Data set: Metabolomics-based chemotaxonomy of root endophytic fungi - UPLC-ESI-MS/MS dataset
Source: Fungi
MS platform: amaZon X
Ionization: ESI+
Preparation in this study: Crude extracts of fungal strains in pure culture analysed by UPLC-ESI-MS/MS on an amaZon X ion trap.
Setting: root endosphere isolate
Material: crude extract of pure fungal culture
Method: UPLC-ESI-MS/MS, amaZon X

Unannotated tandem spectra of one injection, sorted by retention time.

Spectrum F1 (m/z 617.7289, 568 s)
214.1148 11
232.1037 45
261.2414 35
262.2039 6
283.0745 6
299.2062 9
317.2109 15
335.1694 11
336.1121 5
358.2693 6
360.2579 8
386.2180 17
387.2418 9
388.2907 29
401.1211 5
453.2708 14
454.2165 4
471.2956 15
472.3271 3
473.2159 10
529.1316 17
582.3508 6
584.2020 5
598.8419 4
599.2930 30
600.2981 77
601.2105 100
602.2115 56

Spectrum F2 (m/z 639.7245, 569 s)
349.0957 7
390.2083 6
405.1467 8
407.2112 15
425.1563 5
427.2892 6
449.3553 6
492.3289 12
493.2780 45
494.3386 26
495.2939 31
511.2693 47
512.2659 21
513.3354 55
514.2361 17
524.3622 9
552.2777 15
580.3647 8
594.2636 61
595.2891 23
596.2830 78
597.3590 10
611.3605 5
621.3073 6
622.2634 100
623.2654 26
624.2893 55
625.2625 16

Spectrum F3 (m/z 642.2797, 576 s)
186.2048 1
196.1791 9
214.1229 9
216.1430 2
298.0822 1
411.2068 4
427.2619 1
429.1838 4
445.2309 1
529.2413 6
530.2180 3
542.2903 29
543.3386 10
595.2535 1
596.3457 1
598.2539 6
599.2478 2
623.3538 1
624.2615 100
625.2114 34
642.2826 3

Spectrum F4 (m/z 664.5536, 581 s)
336.1411 3
354.2213 2
393.1471 1
394.1549 1
421.1890 4
433.2466 1
449.1967 2
451.3364 2
469.2355 1
479.3048 2
493.2855 2
533.2545 2
537.1815 1
549.2028 2
550.3866 1
551.2037 13
552.3230 1
602.3400 3
603.2423 1
606.2108 64
607.2684 26
608.3571 1
620.2004 4
621.2348 1
636.3519 1
646.2521 100
647.2192 34
648.2267 9

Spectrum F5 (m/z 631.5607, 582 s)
214.1450 11
215.1602 4
232.1505 30
233.1175 5
275.2579 39
276.2693 11
283.1384 14
301.1404 6
331.2591 24
332.2696 4
349.2604 16
372.2914 6
377.1613 8
382.2562 5
400.2794 28
401.2830 6
451.2020 5
467.3339 11
478.3174 5
483.2968 4
485.2939 18
486.2501 8
584.2092 4
596.3137 9
613.3403 41
614.2773 100
615.2490 37
616.2900 8

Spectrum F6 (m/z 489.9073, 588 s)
230.1097 2
248.1359 2
256.0829 3
274.1376 2
292.0979 4
298.2149 1
316.1357 3
317.0690 1
436.2839 16
437.3347 6
454.2906 84
455.2730 29
470.2716 2
472.2812 100
473.2493 27

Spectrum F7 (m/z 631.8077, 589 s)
214.1354 12
232.0880 29
247.1552 17
261.2422 17
275.2165 33
301.1125 7
313.1894 7
332.2437 5
374.3214 9
386.2121 8
400.1922 9
401.3247 7
402.2267 17
412.9593 5
451.1408 6
467.3527 6
472.3059 5
478.2389 15
483.1902 7
485.3332 10
503.3068 6
587.1489 6
596.2017 7
613.1161 8
613.3444 31
614.2867 100
615.2453 36
616.2758 22

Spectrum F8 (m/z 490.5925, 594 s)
216.1781 1
236.0147 2
248.0074 2
250.1466 1
256.0698 3
274.0857 2
292.1300 4
316.0663 7
318.0945 2
358.1681 1
436.2435 12
437.3041 7
438.3586 2
454.2721 83
455.3030 28
456.2850 3
464.1469 2
472.2796 100
473.2678 31
474.2675 3

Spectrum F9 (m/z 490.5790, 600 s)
248.1155 2
256.1348 2
274.0574 2
292.1126 5
293.0519 1
298.1548 2
314.0854 1
316.1284 3
436.2797 13
437.3110 6
438.2419 2
447.2768 1
454.2904 81
455.3202 24
456.2426 3
471.2910 1
472.2546 100
473.2599 29
474.2990 5

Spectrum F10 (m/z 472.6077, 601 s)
248.0318 2
274.1107 5
275.0406 1
316.1283 12
317.1732 4
342.0837 2
358.2053 1
359.1364 1
437.2953 1
454.2749 100
455.2374 34
456.2389 8

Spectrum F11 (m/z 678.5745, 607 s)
232.1393 2
352.1220 1
533.3337 2
549.3646 1
551.2726 6
563.2545 1
565.1803 3
566.1313 1
566.3480 2
592.2524 2
606.2273 2
607.2108 1
620.2508 30
621.2979 11
622.2189 3
634.2831 8
635.2145 3
641.4131 1
645.9349 3
646.9838 2
659.4308 7
660.3002 100
661.2687 40
662.3065 13

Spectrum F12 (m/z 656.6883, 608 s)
210.2247 6
214.1292 7
232.0330 3
283.1099 3
301.1891 6
357.2709 7
398.4402 3
425.2129 5
426.2657 3
427.1064 4
429.0746 3
511.2908 4
527.3929 3
529.2639 5
543.2184 4
554.9901 70
556.0232 28
556.2787 6
557.1335 8
598.2383 15
599.2096 7
612.2991 5
613.2893 4
636.9677 6
638.2975 100
639.2448 42
640.2883 25
641.3335 6

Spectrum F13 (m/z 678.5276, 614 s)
376.3394 4
407.2421 4
465.2591 3
493.2499 9
495.2208 4
507.1708 4
533.2991 5
551.2211 13
552.2631 4
564.2542 5
565.2192 16
566.2535 6
606.2145 28
607.2338 11
616.3125 3
620.2811 100
621.2615 33
622.2438 5
634.3032 10
635.2855 4
646.0109 7
648.2468 3
658.2974 7
659.3044 21
660.2875 85
661.3024 37
662.3307 14
676.2816 5

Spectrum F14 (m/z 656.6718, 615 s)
196.1153 11
210.1459 13
211.1623 5
214.1443 10
232.1215 4
413.2729 7
425.3180 5
426.2364 5
443.1195 7
444.2585 4
475.1817 5
511.2155 8
543.2455 11
555.0236 62
556.0905 18
556.2793 4
573.0123 5
584.1805 30
598.2561 26
599.2823 8
612.0217 6
612.2913 28
613.2643 8
637.1603 9
638.2560 100
639.2523 50
640.2690 33
641.2814 7

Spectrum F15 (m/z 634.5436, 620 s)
250.1003 6
322.1681 27
323.1812 9
336.1919 13
337.1273 6
340.1297 9
349.1930 12
363.2384 5
421.1802 30
435.2002 36
436.2893 11
439.2218 7
449.1995 100
450.1783 22
451.1916 4
463.2256 31
464.1882 11
465.1941 6
516.2652 14
521.2597 59
522.2313 15
523.3022 6
535.2502 95
536.2286 19
549.2825 10
562.2112 34
563.1854 9
606.2579 10

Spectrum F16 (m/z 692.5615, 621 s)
336.1742 12
337.1887 4
350.2121 3
352.1707 15
353.1550 4
354.1752 3
366.1817 11
370.2067 4
384.1758 3
449.1753 3
463.3071 5
465.2231 5
479.3040 5
481.2491 4
547.2622 4
561.2706 6
563.2241 4
565.2413 20
566.2771 9
579.2698 48
580.2886 17
620.2928 4
634.2850 23
635.2531 7
636.2191 3
674.3089 100
675.2881 36
676.2913 9

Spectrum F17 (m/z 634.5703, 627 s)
190.0416 1
218.0935 5
219.1108 2
236.1216 2
308.1192 16
309.1948 3
310.0728 1
326.1724 4
328.2092 1
336.1368 43
337.1594 9
354.0974 7
421.1991 28
422.2057 9
423.1161 2
439.2492 3
449.2103 14
450.1985 5
463.2156 1
467.3175 3
521.2237 100
522.2211 24
523.2211 6
535.1951 1
549.2351 47
550.2218 21
551.1691 4
606.3184 1

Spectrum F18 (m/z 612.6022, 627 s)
186.1298 14
187.1605 2
196.1067 100
197.1258 13
198.1328 2
214.1312 57
215.1260 6
232.0578 2
240.1157 3
286.1029 4
314.1303 3
332.0633 2
372.1472 2
384.7727 2
398.7870 2
399.1987 15
400.1924 3
416.9106 2
417.1606 3
427.1911 11
444.8245 4
445.1698 7
499.2355 32
500.2266 12
527.2146 2
583.9363 2
584.2849 16
585.2480 8

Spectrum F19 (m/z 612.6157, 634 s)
168.2077 6
169.0611 2
186.0912 19
196.1003 100
197.0803 13
210.0116 2
214.1310 40
215.1468 11
286.1607 3
315.0425 2
371.1801 3
398.8127 2
399.1701 28
400.2303 7
417.1110 6
427.2086 11
428.2936 3
444.9594 5
484.2493 3
485.2065 4
499.1837 35
500.2535 11
501.1761 3
584.2396 35
585.1781 8
585.3571 3
585.9762 4
594.2111 3

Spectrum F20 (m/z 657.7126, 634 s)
196.1388 7
214.2132 5
312.0841 1
399.0645 2
410.2614 2
416.2756 1
417.0480 1
418.9376 1
425.2841 2
427.0800 2
445.0913 1
525.2166 4
533.1298 1
556.3308 1
574.2339 2
584.2920 3
585.3569 3
611.1814 1
611.3669 1
612.2435 100
613.2148 34
614.2236 5
624.2040 2
638.2690 8
639.2824 4
640.2971 11
641.3108 6
642.1861 2

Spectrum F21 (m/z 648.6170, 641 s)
218.0667 5
308.1562 7
309.0603 6
322.1087 29
323.1017 13
336.1372 42
349.9909 4
364.1705 4
435.2128 60
436.2347 19
449.2751 8
450.1783 4
453.2000 5
463.2230 49
464.1683 11
465.0399 4
479.1550 7
521.1823 16
522.2197 6
535.2010 100
536.1858 33
537.2021 8
549.1909 27
550.2330 10
563.2000 17
564.1833 7
605.1781 5
620.2800 4

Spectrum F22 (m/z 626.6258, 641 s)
182.1111 6
186.1076 16
196.1071 95
197.1125 12
200.1367 9
210.1118 56
214.0891 100
228.0984 23
232.1629 7
384.8168 16
400.1023 7
413.2379 71
417.1968 9
427.2601 6
431.1217 6
442.1765 8
459.2820 10
499.0757 8
499.2543 11
513.2592 31
514.1380 14
515.2097 12
541.3350 7
579.7167 7
597.5598 7
598.0287 23
598.2607 35
610.2305 13

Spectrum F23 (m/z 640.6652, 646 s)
186.1358 4
187.1108 3
196.1326 100
197.1408 12
214.1036 40
215.1283 1
268.1270 3
314.1354 7
328.1603 2
385.1783 2
398.9280 1
427.2354 42
428.2356 6
444.8347 3
445.1720 2
445.9814 3
499.2005 2
500.1217 4
526.3401 2
527.2485 28
528.1849 6
612.2607 13
612.8492 2
613.1864 5
613.4907 3
622.2529 2

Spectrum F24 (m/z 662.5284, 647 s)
197.1491 1
218.1195 8
219.0877 2
231.9930 1
236.1068 2
254.0222 1
303.2573 2
322.0841 1
336.1396 66
337.1202 17
338.0917 2
354.1470 16
421.2458 1
449.2144 33
450.2252 8
451.2652 2
452.2719 1
497.2719 1
549.2155 100
550.2673 40
551.2488 5
560.2096 2
562.2346 1
563.3331 2
618.2249 1
626.2454 1
643.3169 5
644.3636 4

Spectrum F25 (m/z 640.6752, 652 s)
185.8124 1
186.1916 5
196.1380 100
197.1297 14
198.0638 1
210.1183 1
214.1113 52
215.1394 6
268.2076 2
314.2097 4
399.0382 2
400.2096 1
414.2504 1
427.2181 29
428.2263 5
444.9194 3
445.1919 5
446.2248 2
500.3018 1
527.2432 36
528.2167 8
529.2814 2
612.2982 17
613.2082 5
614.0911 1
621.9879 1

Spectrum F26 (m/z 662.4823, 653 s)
218.1464 8
219.0487 2
232.1466 2
236.1539 3
303.3253 3
336.1420 63
337.1442 13
338.0845 1
354.1492 6
355.1441 1
378.1793 1
430.1059 2
449.2579 30
450.2003 5
467.2640 2
477.1882 2
549.2521 100
550.2202 34
551.2371 4
643.3101 6
644.4599 3
645.3636 2

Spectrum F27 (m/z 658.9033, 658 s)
640.3354 100
641.2279 39
642.3232 10
643.2885 1

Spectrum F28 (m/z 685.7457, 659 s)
196.1374 10
214.1518 4
427.3110 2
527.2326 2
612.3390 3
613.3705 2
640.3052 100
641.2506 34
642.2853 7
662.5110 2

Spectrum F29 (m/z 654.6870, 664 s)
186.1270 3
196.1238 87
197.1135 13
200.1319 9
210.1517 100
211.1695 17
214.1224 51
215.1237 4
228.1102 26
229.2718 2
314.2402 6
328.1132 2
427.2488 13
428.2274 3
440.8178 2
441.2521 32
442.2352 6
445.1205 6
459.1283 3
527.2448 16
528.2189 4
529.0845 2
541.2087 34
542.2358 9
543.2991 4
626.3087 21
627.3006 6
628.0640 2

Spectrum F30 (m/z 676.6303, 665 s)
218.1107 3
219.0959 2
232.1036 7
236.0802 2
249.9943 1
336.1554 55
337.1415 15
338.1166 4
350.1910 33
351.0981 6
352.0859 2
354.1451 5
368.1897 4
449.2715 10
450.2570 4
451.3220 1
463.2302 21
464.2892 9
477.2882 1
481.2228 2
482.2640 1
549.2733 41
550.2208 21
551.2213 2
563.2528 100
564.2323 33
565.2207 8
646.1790 1

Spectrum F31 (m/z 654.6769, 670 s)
186.2118 2
196.1305 66
197.1603 8
200.1132 6
210.1361 100
211.1613 12
214.1157 47
215.1411 5
228.1623 22
229.0902 3
282.1109 2
314.1785 2
328.0906 3
413.1908 2
427.2083 10
428.2687 3
441.2564 22
442.2848 8
445.1502 5
459.2336 4
513.3046 2
527.2769 23
528.2411 6
541.2820 31
542.2426 8
626.3387 21
627.1559 6
627.3447 2

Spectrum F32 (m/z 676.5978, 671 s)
218.1159 5
232.1875 2
236.1493 2
247.0798 5
303.2099 3
336.1761 59
337.1726 15
338.1503 3
350.1835 29
351.1707 12
354.1546 7
359.2401 3
368.2039 3
377.3159 2
449.2532 13
450.2465 4
463.2374 28
464.2611 7
513.3531 2
549.2723 42
550.2888 13
551.2703 3
563.2460 100
564.2499 36
565.2361 7
632.3927 3
656.4080 6
657.3380 4

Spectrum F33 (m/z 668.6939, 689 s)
196.1214 23
197.1654 2
200.1308 7
201.0318 2
210.1433 100
211.1426 11
214.1708 18
215.1287 3
228.1299 37
229.0975 6
328.2329 4
329.1565 2
414.1900 1
441.2563 20
442.2379 2
455.2418 9
456.2216 2
457.9663 1
458.7253 1
459.1089 6
459.3098 1
541.2524 21
542.2263 9
555.2604 13
556.2999 9
640.2704 10
641.3224 4
642.3939 2

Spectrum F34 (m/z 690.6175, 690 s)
210.0416 1
218.1092 5
232.1474 13
234.1629 1
250.1451 2
268.1608 3
336.1426 32
337.2190 9
350.1489 63
351.1683 21
352.1204 2
354.2003 6
355.1283 2
368.2192 9
463.2350 28
464.2346 13
477.2647 19
478.2456 6
479.1786 1
481.2686 1
482.1963 2
495.2270 2
563.2453 100
564.2517 39
565.1718 6
577.2667 66
578.2550 24
579.3529 3

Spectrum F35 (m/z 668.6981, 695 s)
196.1846 26
197.1459 1
200.0870 7
210.1417 100
211.1292 12
214.1308 12
228.1052 26
229.1421 3
314.1705 1
328.1074 3
427.0834 1
441.1674 20
442.2383 5
455.2761 7
456.2607 2
459.0627 4
459.3526 2
472.9916 2
540.3878 3
541.2623 25
542.1700 5
555.2477 14
556.3427 3
557.3214 3
616.5579 2
640.3023 9
641.4229 2
650.3088 3

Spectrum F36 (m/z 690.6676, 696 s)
210.0493 1
218.1317 3
232.1366 10
233.1161 2
236.0687 1
250.1698 4
336.1598 40
337.1633 10
338.1519 1
350.1976 73
351.1810 16
352.1490 1
354.1658 5
368.2093 9
369.2088 1
463.2346 17
464.2498 8
465.3365 3
477.2447 12
478.2141 3
478.5050 2
563.2654 100
564.2798 36
565.2354 7
576.3792 1
577.2320 62
578.2379 23
579.2469 4

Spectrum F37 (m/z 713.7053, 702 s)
210.1543 14
211.1514 3
214.0884 2
228.1098 4
441.1615 3
459.1681 1
541.2338 3
556.2391 2
640.3457 3
641.2217 2
667.4587 1
667.7158 2
668.3279 100
669.3037 34
670.3317 4

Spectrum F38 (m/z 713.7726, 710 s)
210.1565 12
211.1466 2
214.1865 2
228.1382 3
441.1573 1
442.2620 1
455.1831 2
541.1809 1
640.3029 3
668.3284 100
669.3367 40
670.3759 8

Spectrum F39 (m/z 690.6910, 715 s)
210.1137 2
218.1328 3
232.0934 8
236.1364 2
250.0818 1
336.1396 32
337.1406 6
338.1491 1
350.1778 54
351.1731 16
352.1738 2
354.1207 4
355.1398 1
368.1644 4
369.1503 2
449.2665 1
463.2812 20
464.2450 6
477.2172 8
478.2652 3
563.2576 100
564.2450 27
565.2300 8
577.2466 47
578.2627 19
579.1926 2

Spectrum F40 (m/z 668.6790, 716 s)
196.1263 25
200.1590 4
210.1234 100
211.1207 11
214.1254 14
228.1080 36
229.1303 5
314.1256 3
328.1816 3
364.1157 2
373.2139 2
413.3086 2
428.1909 3
440.9286 2
441.2266 17
442.2210 11
455.2327 4
456.2148 2
459.9148 2
473.1516 4
541.2252 26
542.2716 11
543.2354 2
555.2667 9
556.2407 3
639.2761 2
640.2910 16
641.3918 6

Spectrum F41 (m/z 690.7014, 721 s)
218.1106 7
232.1146 14
233.1543 2
306.1631 2
336.1624 31
337.1533 12
338.1630 3
350.1914 79
351.2002 17
352.1742 3
354.1645 4
368.1499 10
369.2004 3
463.2524 24
464.1821 10
477.2737 13
478.2677 6
495.2792 2
520.2213 2
563.2696 100
564.2595 37
565.2393 6
576.2083 2
577.2679 69
578.2485 22
579.1955 6
646.4153 2
671.2631 2

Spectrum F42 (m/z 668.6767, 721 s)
186.1808 2
196.1336 26
197.1198 5
200.1300 4
210.1742 100
211.1660 14
214.1289 15
228.1428 33
229.2038 5
296.2950 2
328.1821 4
346.1129 1
441.2336 20
442.2492 5
455.2475 10
456.2541 4
459.1173 3
459.9660 1
473.1139 2
541.2629 31
542.2682 6
543.0605 1
543.2463 3
555.2750 8
556.2496 4
622.2890 1
640.2980 10
641.3205 7

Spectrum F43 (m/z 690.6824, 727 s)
218.0998 4
219.2245 1
232.1160 12
233.1653 2
236.0582 1
250.1020 3
336.1711 32
337.1662 7
350.1750 54
351.1794 18
352.2223 5
354.1287 4
368.2094 7
369.2634 1
463.2477 25
464.2389 9
477.2555 10
478.1557 3
478.3240 2
479.2379 1
481.2830 3
495.0632 1
563.2490 100
564.2565 32
565.2249 7
577.2610 48
578.2490 21
579.3624 3

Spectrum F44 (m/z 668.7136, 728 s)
196.1215 19
197.1396 2
200.2408 5
210.1668 100
211.1744 13
212.0242 1
214.1120 13
228.1347 33
229.1393 6
314.0883 3
328.2419 3
441.2432 20
442.2424 7
455.1465 7
456.2621 2
458.9367 3
459.2582 2
472.8995 1
541.2645 35
542.2341 7
542.3566 1
555.2231 8
556.3524 1
557.2166 2
639.6995 1
640.3162 11
641.1943 4
642.3146 2

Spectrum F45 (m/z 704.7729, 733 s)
210.1874 1
232.1406 7
233.1157 2
250.1391 3
350.1732 58
351.2063 16
352.1188 2
368.2144 8
369.1768 1
477.2630 24
478.2982 9
479.2755 1
495.2330 1
496.3150 1
577.2729 100
578.2622 38
579.2167 7

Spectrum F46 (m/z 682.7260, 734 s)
199.8214 1
200.1351 5
210.1326 100
211.1800 11
228.1152 31
229.1334 5
328.1409 3
427.0833 1
455.2587 15
456.2142 3
473.1819 5
474.1282 2
555.2694 27
556.2561 9
557.2083 1
637.0506 1
653.9604 1
654.3870 6
664.2589 1
676.3287 2
677.2697 1

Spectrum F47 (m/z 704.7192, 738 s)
210.1042 2
232.1624 8
233.1695 3
250.0633 1
350.1758 61
351.1575 17
352.1324 2
368.1913 9
369.2120 3
477.2746 24
478.2923 5
479.2477 1
577.2869 100
578.2589 37
579.2550 7

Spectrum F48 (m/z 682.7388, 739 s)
200.1223 5
210.1543 100
211.1555 12
228.1239 38
229.1221 3
328.1593 3
455.2266 15
456.3254 6
473.1273 5
555.2955 32
556.2982 10
654.3648 8
655.2935 3

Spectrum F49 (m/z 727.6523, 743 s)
210.1637 19
211.1229 3
228.1657 7
417.2550 1
435.2885 5
436.3289 2
437.2326 1
453.2693 4
455.2870 4
456.3477 2
472.9615 2
555.3057 5
556.2457 1
654.4302 2
682.3602 100
683.2933 38
684.3997 3
695.2373 1
707.1738 2
708.2413 1

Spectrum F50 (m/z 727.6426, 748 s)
210.1565 20
211.2098 3
228.1641 6
427.0070 1
435.3076 6
436.2595 2
453.3444 6
454.2970 2
455.2043 4
473.1855 1
474.1891 1
555.2565 4
556.1896 1
654.3722 2
655.4484 1
682.3596 100
683.3312 38
684.3248 4
706.4617 1

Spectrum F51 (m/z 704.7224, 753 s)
210.2111 1
232.1779 11
233.1104 2
250.1083 3
350.1902 64
351.1667 18
352.2490 3
364.1911 2
368.1876 7
369.2532 2
477.2550 18
478.2447 7
479.2679 2
495.3003 2
577.2893 100
578.2808 40
579.2370 8
590.3324 1
591.2676 3
592.3632 1
661.4202 1
